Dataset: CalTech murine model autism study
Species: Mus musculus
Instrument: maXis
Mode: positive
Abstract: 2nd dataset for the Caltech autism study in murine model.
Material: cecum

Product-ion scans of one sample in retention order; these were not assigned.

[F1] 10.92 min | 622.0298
> 95.070 10,
> 125.130 12,
> 250.916 12,
> 261.234 11,
> 264.263 12,
> 278.951 10,
> 393.976 16,
> 464.245 12,
> 517.280 12,
> 539.996 16,
> 557.968 13,
> 619.389 31,
> 620.342 11,
> 622.031 100

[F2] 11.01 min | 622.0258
> 225.933 7,
> 246.929 8,
> 266.923 12,
> 284.829 7,
> 310.947 9,
> 410.956 7,
> 475.985 9,
> 515.315 7,
> 558.021 8,
> 619.357 18,
> 619.894 7,
> 620.376 7,
> 620.486 9,
> 622.026 100

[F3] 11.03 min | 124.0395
> 80.056 11,
> 124.038 100

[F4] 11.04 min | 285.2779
> 89.058 12,
> 93.072 15,
> 103.075 12,
> 121.100 14,
> 145.121 10,
> 153.125 10,
> 201.186 11,
> 212.833 14,
> 212.884 10,
> 228.902 20,
> 247.216 11,
> 251.911 15,
> 283.280 21,
> 285.282 100

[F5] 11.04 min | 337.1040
> 102.087 9,
> 138.020 13,
> 140.068 10,
> 149.068 9,
> 156.123 12,
> 159.057 8,
> 220.903 8,
> 245.212 12,
> 291.254 9,
> 298.275 21,
> 298.309 100,
> 299.289 9,
> 311.880 6,
> 335.225 15

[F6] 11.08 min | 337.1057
> 101.059 4,
> 196.109 5,
> 249.009 6,
> 256.259 13,
> 257.243 6,
> 290.189 7,
> 294.173 8,
> 298.309 100,
> 299.313 10,
> 318.245 5,
> 333.926 4,
> 335.120 7,
> 335.222 9,
> 335.303 7

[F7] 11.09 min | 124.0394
> 123.051 6,
> 123.091 13,
> 124.041 100,
> 124.067 9,
> 124.088 77

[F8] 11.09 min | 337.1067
> 82.945 6,
> 89.061 5,
> 172.171 7,
> 257.276 6,
> 283.054 10,
> 298.260 5,
> 298.311 100,
> 299.048 7,
> 299.321 19,
> 308.892 7,
> 321.189 6,
> 327.275 6,
> 335.215 10,
> 337.106 40

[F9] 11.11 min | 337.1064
> 135.967 6,
> 177.165 5,
> 202.007 4,
> 203.876 4,
> 231.013 7,
> 269.003 4,
> 297.173 3,
> 298.309 100,
> 299.307 25,
> 317.121 4,
> 322.311 6,
> 335.207 9,
> 335.278 3,
> 337.109 18

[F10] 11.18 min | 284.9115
> 116.973 36,
> 203.889 36,
> 220.864 29,
> 233.910 50,
> 235.898 37,
> 238.880 34,
> 239.877 33,
> 242.283 86,
> 243.254 33,
> 260.995 37,
> 262.900 30,
> 263.898 39,
> 268.272 36,
> 279.905 100

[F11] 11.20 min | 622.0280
> 87.044 38,
> 99.079 10,
> 117.092 16,
> 158.127 13,
> 175.135 20,
> 181.026 13,
> 250.959 11,
> 269.969 12,
> 348.955 12,
> 443.956 11,
> 515.333 19,
> 619.355 21,
> 620.377 20,
> 622.034 100

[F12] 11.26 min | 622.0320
> 87.040 15,
> 99.077 8,
> 175.156 10,
> 190.902 15,
> 233.172 9,
> 266.212 9,
> 270.974 8,
> 413.988 9,
> 540.001 8,
> 573.376 8,
> 603.486 9,
> 619.359 33,
> 620.489 9,
> 622.025 100

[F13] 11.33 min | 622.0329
> 80.948 9,
> 87.044 10,
> 160.110 11,
> 204.128 11,
> 264.179 10,
> 289.947 11,
> 331.943 10,
> 415.984 10,
> 477.939 11,
> 540.015 15,
> 541.004 10,
> 619.371 30,
> 620.359 17,
> 622.031 100

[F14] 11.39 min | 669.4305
> 87.045 7,
> 117.090 3,
> 200.120 2,
> 259.093 2,
> 287.186 2,
> 341.196 2,
> 409.071 2,
> 454.790 2,
> 618.407 2,
> 653.536 2,
> 666.553 2,
> 666.955 18,
> 667.450 6,
> 669.431 100

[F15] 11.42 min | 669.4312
> 81.033 4,
> 87.043 6,
> 129.930 5,
> 200.122 5,
> 242.286 3,
> 332.100 3,
> 546.653 3,
> 646.424 5,
> 646.936 3,
> 647.437 3,
> 656.312 3,
> 666.951 20,
> 667.463 11,
> 669.429 100

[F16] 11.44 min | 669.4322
> 81.033 3,
> 87.044 11,
> 198.122 2,
> 200.122 5,
> 201.110 3,
> 229.150 3,
> 301.185 3,
> 316.203 3,
> 497.547 3,
> 592.416 3,
> 647.438 4,
> 666.951 23,
> 667.454 23,
> 669.432 100

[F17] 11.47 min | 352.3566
> 83.072 11,
> 100.072 9,
> 101.081 9,
> 138.124 13,
> 226.081 8,
> 239.048 8,
> 263.832 8,
> 297.936 7,
> 305.198 11,
> 331.296 7,
> 332.786 13,
> 350.167 11,
> 352.356 100

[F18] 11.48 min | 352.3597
> 80.948 9,
> 83.069 10,
> 100.079 12,
> 132.992 13,
> 153.050 8,
> 166.049 11,
> 227.036 8,
> 256.269 9,
> 335.165 7,
> 350.338 9,
> 352.356 100

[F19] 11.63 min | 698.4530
> 87.044 5,
> 184.070 2,
> 200.121 2,
> 203.126 2,
> 204.123 2,
> 415.224 2,
> 417.236 2,
> 675.457 7,
> 675.948 3,
> 676.459 2,
> 695.972 26,
> 696.380 2,
> 696.472 14,
> 698.453 100

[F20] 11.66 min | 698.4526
> 87.044 10,
> 203.128 2,
> 226.118 2,
> 229.139 2,
> 258.168 2,
> 316.202 3,
> 345.222 2,
> 661.454 3,
> 675.440 4,
> 675.969 3,
> 695.971 21,
> 696.370 2,
> 696.482 19,
> 698.453 100

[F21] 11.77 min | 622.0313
> 168.957 9,
> 191.148 8,
> 245.936 13,
> 265.950 9,
> 375.774 9,
> 486.120 9,
> 541.006 10,
> 558.004 9,
> 589.041 9,
> 619.362 27,
> 619.742 12,
> 620.357 17,
> 620.396 12,
> 622.025 100

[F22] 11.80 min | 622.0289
> 87.038 7,
> 153.005 7,
> 164.960 8,
> 184.073 7,
> 282.005 7,
> 288.876 7,
> 510.333 7,
> 540.017 12,
> 573.387 8,
> 618.926 9,
> 619.369 32,
> 619.441 7,
> 620.366 8,
> 622.027 100

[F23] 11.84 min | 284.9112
> 83.090 47,
> 115.958 47,
> 116.972 47,
> 171.125 53,
> 181.078 49,
> 210.887 96,
> 230.881 51,
> 251.915 100,
> 256.890 45,
> 261.891 90,
> 267.135 45,
> 267.255 51,
> 283.143 47,
> 283.285 45

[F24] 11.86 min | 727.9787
> 87.044 12,
> 200.079 3,
> 371.243 3,
> 647.412 3,
> 704.475 3,
> 704.972 7,
> 705.431 3,
> 724.810 7,
> 725.003 35,
> 725.150 4,
> 725.498 11,
> 725.843 7,
> 725.998 10,
> 727.976 100

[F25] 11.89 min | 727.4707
> 81.032 2,
> 87.042 9,
> 203.130 2,
> 287.181 4,
> 316.200 2,
> 704.470 3,
> 704.965 4,
> 705.482 3,
> 724.815 8,
> 724.994 21,
> 725.065 2,
> 725.158 3,
> 725.493 18,
> 727.475 100

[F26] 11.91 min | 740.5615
> 95.080 6,
> 99.083 7,
> 117.092 5,
> 204.139 8,
> 255.211 5,
> 355.258 5,
> 578.504 10,
> 579.515 7,
> 593.283 5,
> 611.924 5,
> 678.891 5,
> 703.023 6,
> 737.466 9,
> 740.568 100

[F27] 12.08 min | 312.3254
> 80.948 7,
> 81.069 9,
> 142.884 12,
> 149.129 5,
> 151.888 10,
> 162.979 10,
> 184.167 6,
> 187.110 6,
> 187.968 13,
> 225.084 8,
> 247.238 8,
> 270.276 8,
> 310.290 10,
> 312.329 100

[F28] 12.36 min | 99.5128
> 97.006 95,
> 99.511 100

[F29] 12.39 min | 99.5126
> 88.005 91,
> 97.007 100

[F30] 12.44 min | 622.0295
> 115.961 7,
> 175.136 6,
> 199.058 6,
> 227.924 6,
> 262.987 8,
> 296.951 6,
> 446.720 6,
> 547.883 7,
> 573.363 14,
> 618.896 7,
> 619.295 11,
> 619.369 100,
> 620.362 25,
> 622.029 90

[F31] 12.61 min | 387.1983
> 85.101 7,
> 90.985 11,
> 127.037 9,
> 190.908 7,
> 200.946 9,
> 251.118 10,
> 330.344 9,
> 341.179 14,
> 342.775 8,
> 357.837 7,
> 385.252 43,
> 385.296 9,
> 385.410 8,
> 387.201 100

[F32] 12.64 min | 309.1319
> 85.025 7,
> 90.977 8,
> 129.094 9,
> 130.064 8,
> 153.078 8,
> 184.884 24,
> 193.197 6,
> 249.220 5,
> 264.999 6,
> 270.290 9,
> 275.167 10,
> 309.133 100

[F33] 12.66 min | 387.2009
> 80.061 38,
> 80.947 41,
> 188.909 32,
> 220.865 31,
> 234.847 34,
> 248.983 32,
> 280.997 31,
> 313.076 44,
> 321.695 38,
> 331.811 32,
> 342.775 35,
> 356.727 34,
> 369.753 41,
> 385.266 100

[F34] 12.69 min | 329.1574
> 162.903 17,
> 184.894 11,
> 190.025 11,
> 191.030 13,
> 214.843 11,
> 216.916 11,
> 222.863 11,
> 235.895 36,
> 263.890 31,
> 264.882 24,
> 279.907 17,
> 327.229 14,
> 327.252 16,
> 329.156 100

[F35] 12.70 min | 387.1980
> 80.948 31,
> 107.971 12,
> 164.077 9,
> 170.078 9,
> 190.913 14,
> 210.007 10,
> 250.151 9,
> 278.243 11,
> 338.033 13,
> 341.197 12,
> 369.731 13,
> 384.288 9,
> 385.269 40,
> 387.199 100

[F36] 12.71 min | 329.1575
> 91.980 9,
> 120.956 11,
> 134.999 14,
> 152.963 11,
> 159.054 13,
> 162.900 11,
> 217.889 18,
> 243.853 12,
> 281.901 28,
> 284.811 17,
> 288.308 10,
> 312.016 10,
> 325.842 11,
> 329.156 100

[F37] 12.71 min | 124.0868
> 115.964 1,
> 124.087 100

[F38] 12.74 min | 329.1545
> 90.976 9,
> 115.052 9,
> 175.147 12,
> 211.892 10,
> 231.896 10,
> 254.258 10,
> 263.888 49,
> 271.082 11,
> 281.893 10,
> 283.123 9,
> 303.911 17,
> 327.194 10,
> 327.253 10,
> 329.155 100

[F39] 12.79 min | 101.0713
> 98.008 14,
> 101.071 100

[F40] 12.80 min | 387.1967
> 85.099 7,
> 141.966 6,
> 184.893 5,
> 217.076 7,
> 221.864 5,
> 233.039 7,
> 262.261 5,
> 296.327 6,
> 312.329 5,
> 341.199 10,
> 365.223 7,
> 381.673 6,
> 385.252 27,
> 387.198 100

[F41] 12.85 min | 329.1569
> 75.057 13,
> 116.976 14,
> 183.172 17,
> 212.883 13,
> 219.054 12,
> 225.097 16,
> 242.287 18,
> 254.904 15,
> 263.896 21,
> 264.882 12,
> 284.813 33,
> 285.826 15,
> 286.908 12,
> 329.157 100

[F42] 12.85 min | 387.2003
> 90.978 6,
> 184.900 9,
> 187.025 7,
> 276.049 6,
> 314.872 6,
> 339.344 7,
> 341.192 13,
> 362.123 8,
> 363.815 6,
> 367.001 8,
> 385.212 7,
> 385.253 26,
> 385.339 21,
> 387.198 100

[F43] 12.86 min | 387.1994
> 97.063 7,
> 109.067 7,
> 110.068 7,
> 173.133 7,
> 198.891 7,
> 217.072 8,
> 221.036 8,
> 334.180 7,
> 341.189 10,
> 363.831 8,
> 385.252 33,
> 385.282 10,
> 385.337 24,
> 387.201 100

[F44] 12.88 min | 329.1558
> 80.951 8,
> 117.958 21,
> 120.082 10,
> 158.996 10,
> 216.069 9,
> 244.877 12,
> 248.894 8,
> 263.891 13,
> 271.002 9,
> 282.867 9,
> 286.901 12,
> 302.830 9,
> 304.918 8,
> 329.157 100

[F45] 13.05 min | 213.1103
> 82.946 5,
> 153.935 14,
> 189.019 8,
> 195.123 10,
> 213.109 100

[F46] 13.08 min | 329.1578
> 118.964 10,
> 124.060 11,
> 162.914 12,
> 169.031 10,
> 236.891 12,
> 245.232 11,
> 246.876 9,
> 259.878 10,
> 261.891 12,
> 263.228 10,
> 263.889 9,
> 293.688 13,
> 307.690 12,
> 329.157 100

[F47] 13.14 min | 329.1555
> 80.948 9,
> 90.979 17,
> 146.079 9,
> 180.891 9,
> 190.888 9,
> 225.106 9,
> 243.859 9,
> 264.888 17,
> 281.904 14,
> 284.892 12,
> 286.908 17,
> 300.694 12,
> 327.152 14,
> 329.157 100

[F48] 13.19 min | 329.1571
> 87.045 12,
> 118.968 12,
> 162.909 10,
> 210.838 11,
> 235.905 14,
> 241.870 12,
> 263.248 13,
> 263.887 21,
> 264.889 13,
> 283.152 16,
> 311.306 9,
> 327.015 11,
> 327.131 10,
> 329.156 100

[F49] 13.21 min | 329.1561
> 80.948 9,
> 142.983 6,
> 162.996 6,
> 207.108 6,
> 245.883 7,
> 253.908 8,
> 262.901 5,
> 263.894 11,
> 264.904 7,
> 281.905 13,
> 283.902 6,
> 284.812 9,
> 327.130 6,
> 329.156 100

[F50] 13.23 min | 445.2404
> 80.947 6,
> 160.988 11,
> 164.082 7,
> 223.217 10,
> 237.906 6,
> 243.093 9,
> 254.138 6,
> 296.105 6,
> 387.203 8,
> 399.240 18,
> 404.992 6,
> 443.291 9,
> 443.333 55,
> 445.240 100

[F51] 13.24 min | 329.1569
> 90.975 12,
> 162.906 16,
> 163.074 11,
> 220.893 10,
> 230.891 11,
> 235.896 10,
> 239.996 10,
> 246.000 12,
> 267.883 11,
> 280.911 21,
> 282.899 12,
> 283.140 12,
> 327.221 13,
> 329.157 100

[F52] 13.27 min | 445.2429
> 80.942 5,
> 90.968 4,
> 146.019 4,
> 225.217 4,
> 276.951 5,
> 284.936 4,
> 304.056 7,
> 424.774 6,
> 427.351 4,
> 431.718 4,
> 439.765 6,
> 443.269 13,
> 443.327 19,
> 445.240 100

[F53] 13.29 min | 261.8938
> 82.947 100,
> 107.058 41,
> 134.993 50,
> 163.059 53,
> 181.862 59,
> 191.887 56,
> 219.120 62,
> 220.875 47,
> 228.894 47,
> 234.899 62,
> 237.992 38,
> 246.901 56

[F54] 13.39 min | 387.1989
> 107.968 4,
> 153.050 6,
> 216.923 8,
> 225.039 5,
> 241.149 7,
> 256.897 5,
> 309.234 4,
> 339.336 7,
> 341.187 10,
> 347.006 4,
> 363.814 4,
> 385.169 4,
> 385.260 39,
> 387.201 100

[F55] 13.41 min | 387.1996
> 125.132 8,
> 129.071 7,
> 161.969 8,
> 183.061 8,
> 204.182 7,
> 246.934 7,
> 266.993 7,
> 338.811 11,
> 339.347 14,
> 340.376 7,
> 340.753 7,
> 341.187 14,
> 385.252 72,
> 387.201 100

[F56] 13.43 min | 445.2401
> 87.044 4,
> 107.965 6,
> 140.043 9,
> 209.901 5,
> 233.127 5,
> 278.078 4,
> 279.972 5,
> 295.178 4,
> 379.948 7,
> 385.150 5,
> 404.902 6,
> 443.255 8,
> 443.339 23,
> 445.239 100

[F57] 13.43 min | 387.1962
> 80.948 6,
> 96.924 5,
> 107.967 4,
> 133.976 4,
> 134.985 3,
> 153.051 3,
> 247.021 3,
> 327.258 3,
> 341.191 6,
> 345.931 5,
> 348.971 4,
> 385.211 12,
> 385.254 20,
> 387.199 100

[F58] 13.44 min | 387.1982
> 89.062 11,
> 115.970 8,
> 117.962 8,
> 187.947 9,
> 209.030 12,
> 283.159 18,
> 302.999 10,
> 333.172 16,
> 341.201 26,
> 351.199 9,
> 352.855 8,
> 385.256 36,
> 385.298 13,
> 387.198 100

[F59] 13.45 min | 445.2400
> 80.947 9,
> 113.062 7,
> 140.065 7,
> 170.045 10,
> 181.128 8,
> 208.887 9,
> 215.047 9,
> 266.264 8,
> 356.807 7,
> 399.247 17,
> 400.248 8,
> 443.298 33,
> 443.332 34,
> 445.237 100

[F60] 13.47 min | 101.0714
> 100.076 12,
> 100.510 4,
> 101.071 100

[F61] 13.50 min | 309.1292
> 82.945 7,
> 134.085 10,
> 135.001 9,
> 135.972 7,
> 138.911 11,
> 161.016 9,
> 242.788 12,
> 255.223 13,
> 261.212 19,
> 282.977 10,
> 291.200 9,
> 307.187 11,
> 307.218 6,
> 309.133 100

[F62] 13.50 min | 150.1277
> 133.028 12,
> 135.105 14,
> 150.126 100

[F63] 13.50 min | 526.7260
> 142.939 15,
> 190.899 100,
> 192.895 13,
> 208.912 26,
> 210.914 17,
> 333.301 19,
> 357.223 14,
> 358.845 14,
> 447.936 17,
> 483.216 15,
> 506.534 29,
> 523.594 27,
> 524.335 29,
> 524.842 13

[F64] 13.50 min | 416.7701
> 80.947 100,
> 177.127 10,
> 208.914 14,
> 282.792 11,
> 294.948 10,
> 321.960 11,
> 332.817 11,
> 373.164 10,
> 373.949 18,
> 393.994 12,
> 414.323 11,
> 414.389 25,
> 415.225 12,
> 415.259 16

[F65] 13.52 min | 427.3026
> 80.950 7,
> 90.976 4,
> 190.855 4,
> 226.947 4,
> 255.958 5,
> 370.220 6,
> 379.846 7,
> 386.974 4,
> 403.005 4,
> 419.211 4,
> 424.453 8,
> 425.286 8,
> 425.460 11,
> 427.303 100

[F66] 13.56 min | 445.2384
> 80.948 14,
> 107.967 18,
> 190.906 12,
> 221.050 8,
> 261.979 8,
> 276.927 9,
> 300.293 11,
> 321.155 9,
> 338.726 7,
> 341.201 7,
> 399.214 12,
> 399.244 13,
> 443.334 70,
> 445.238 100

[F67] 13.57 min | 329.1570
> 82.945 15,
> 90.977 23,
> 133.977 13,
> 162.906 28,
> 235.898 29,
> 236.893 14,
> 237.893 11,
> 245.888 14,
> 262.895 23,
> 263.901 22,
> 279.869 11,
> 295.697 16,
> 327.301 12,
> 329.158 100

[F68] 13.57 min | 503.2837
> 87.982 5,
> 115.966 7,
> 169.062 5,
> 219.108 6,
> 288.831 6,
> 299.137 5,
> 332.927 6,
> 337.029 6,
> 337.094 6,
> 420.916 5,
> 427.272 5,
> 457.285 12,
> 501.327 29,
> 503.283 100

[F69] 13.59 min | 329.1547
> 102.093 11,
> 158.973 11,
> 190.972 11,
> 230.876 14,
> 235.893 12,
> 263.889 11,
> 264.010 10,
> 265.900 19,
> 281.897 12,
> 288.903 10,
> 304.923 12,
> 305.681 14,
> 310.316 11,
> 329.159 100

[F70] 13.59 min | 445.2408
> 80.950 6,
> 107.969 5,
> 137.061 10,
> 140.069 6,
> 158.958 9,
> 167.066 6,
> 279.155 6,
> 304.964 9,
> 362.970 6,
> 399.239 15,
> 402.725 7,
> 442.365 8,
> 443.309 20,
> 445.242 100

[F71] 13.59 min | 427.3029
> 90.975 15,
> 135.114 8,
> 167.051 7,
> 175.080 6,
> 184.888 16,
> 190.889 7,
> 190.909 6,
> 256.862 7,
> 258.902 6,
> 322.179 7,
> 381.967 6,
> 421.991 6,
> 425.455 20,
> 427.300 100

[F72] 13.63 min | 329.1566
> 90.980 12,
> 149.134 12,
> 224.866 12,
> 239.882 10,
> 240.830 9,
> 244.832 10,
> 262.892 9,
> 263.887 19,
> 281.900 10,
> 284.154 10,
> 286.880 11,
> 303.046 10,
> 317.729 10,
> 329.161 100

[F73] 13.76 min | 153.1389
> 97.073 14,
> 112.089 9,
> 112.911 5,
> 125.102 7,
> 136.084 7,
> 153.141 100

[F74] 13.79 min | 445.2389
> 86.095 8,
> 125.021 7,
> 130.036 5,
> 151.016 5,
> 264.934 7,
> 275.120 7,
> 277.905 6,
> 278.053 9,
> 373.871 7,
> 405.150 7,
> 406.886 7,
> 443.231 7,
> 443.337 53,
> 445.242 100

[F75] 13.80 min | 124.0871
> 115.967 2,
> 124.088 100

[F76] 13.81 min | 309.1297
> 90.964 13,
> 125.019 12,
> 137.097 12,
> 140.067 9,
> 140.904 13,
> 197.975 9,
> 264.116 8,
> 269.864 7,
> 270.281 9,
> 309.134 100

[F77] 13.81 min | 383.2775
> 80.946 10,
> 109.947 10,
> 120.990 7,
> 128.088 9,
> 160.009 8,
> 168.037 7,
> 172.040 10,
> 226.959 7,
> 333.237 6,
> 338.349 21,
> 341.191 7,
> 343.138 6,
> 381.189 14,
> 383.278 100

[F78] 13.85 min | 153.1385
> 136.074 4,
> 153.139 100

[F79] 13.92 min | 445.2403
> 80.948 17,
> 139.038 5,
> 158.965 8,
> 183.066 5,
> 184.882 5,
> 205.121 5,
> 216.922 11,
> 217.087 4,
> 387.197 5,
> 399.243 9,
> 442.502 7,
> 443.185 5,
> 443.338 28,
> 445.240 100

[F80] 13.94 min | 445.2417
> 80.947 5,
> 107.965 6,
> 133.972 5,
> 135.005 5,
> 167.071 6,
> 180.895 5,
> 213.039 6,
> 226.944 8,
> 258.093 6,
> 261.077 8,
> 342.752 6,
> 359.021 7,
> 443.312 17,
> 445.242 100

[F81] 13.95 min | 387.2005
> 80.949 14,
> 131.057 6,
> 140.069 4,
> 182.873 4,
> 249.066 4,
> 280.991 4,
> 285.051 5,
> 318.941 5,
> 338.358 6,
> 339.217 5,
> 340.336 4,
> 341.194 15,
> 385.247 20,
> 387.197 100

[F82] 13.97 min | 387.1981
> 80.949 11,
> 90.977 4,
> 119.909 9,
> 122.967 4,
> 138.984 5,
> 184.883 6,
> 218.913 6,
> 221.003 4,
> 294.099 5,
> 341.184 13,
> 385.163 14,
> 385.253 37,
> 385.311 6,
> 387.201 100

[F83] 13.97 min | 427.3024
> 82.945 12,
> 90.974 19,
> 155.006 11,
> 165.092 6,
> 190.900 10,
> 256.822 6,
> 259.130 7,
> 352.337 9,
> 362.783 9,
> 398.719 8,
> 425.201 10,
> 425.280 9,
> 425.465 6,
> 427.304 100

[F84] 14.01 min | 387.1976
> 80.950 6,
> 90.976 7,
> 184.979 6,
> 216.921 17,
> 217.042 6,
> 252.870 7,
> 257.075 6,
> 283.148 8,
> 329.160 9,
> 342.775 10,
> 385.181 6,
> 385.259 40,
> 385.411 7,
> 387.199 100

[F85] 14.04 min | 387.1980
> 80.947 7,
> 123.049 5,
> 148.022 4,
> 158.022 4,
> 158.960 4,
> 216.925 11,
> 218.925 4,
> 220.845 5,
> 226.969 5,
> 341.189 6,
> 356.101 4,
> 384.987 4,
> 385.257 38,
> 387.200 100

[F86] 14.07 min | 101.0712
> 98.008 12,
> 101.072 100

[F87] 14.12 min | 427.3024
> 80.950 5,
> 90.976 32,
> 215.062 5,
> 226.952 5,
> 248.998 7,
> 256.871 6,
> 256.898 5,
> 259.969 7,
> 263.049 6,
> 318.984 5,
> 424.475 6,
> 425.342 5,
> 425.437 8,
> 427.304 100

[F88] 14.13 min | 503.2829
> 204.993 5,
> 217.084 6,
> 252.961 5,
> 357.249 6,
> 360.258 6,
> 371.051 5,
> 399.249 7,
> 401.184 6,
> 409.210 5,
> 433.001 5,
> 443.775 5,
> 457.286 10,
> 501.337 13,
> 503.286 100

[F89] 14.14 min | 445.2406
> 80.947 6,
> 90.978 9,
> 107.970 6,
> 189.998 6,
> 218.920 6,
> 295.204 6,
> 341.188 8,
> 342.761 11,
> 399.235 14,
> 400.979 6,
> 426.722 7,
> 443.294 11,
> 443.328 6,
> 445.241 100

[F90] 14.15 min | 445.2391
> 80.949 5,
> 107.965 11,
> 140.059 7,
> 148.981 6,
> 164.925 5,
> 206.884 6,
> 216.923 5,
> 301.100 6,
> 342.767 9,
> 357.181 8,
> 399.243 9,
> 442.864 12,
> 443.337 15,
> 445.241 100

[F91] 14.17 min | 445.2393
> 184.888 5,
> 187.032 5,
> 216.920 7,
> 218.927 6,
> 276.949 6,
> 333.098 6,
> 338.336 6,
> 341.193 5,
> 399.237 20,
> 427.359 5,
> 442.352 6,
> 443.272 5,
> 443.341 26,
> 445.238 100
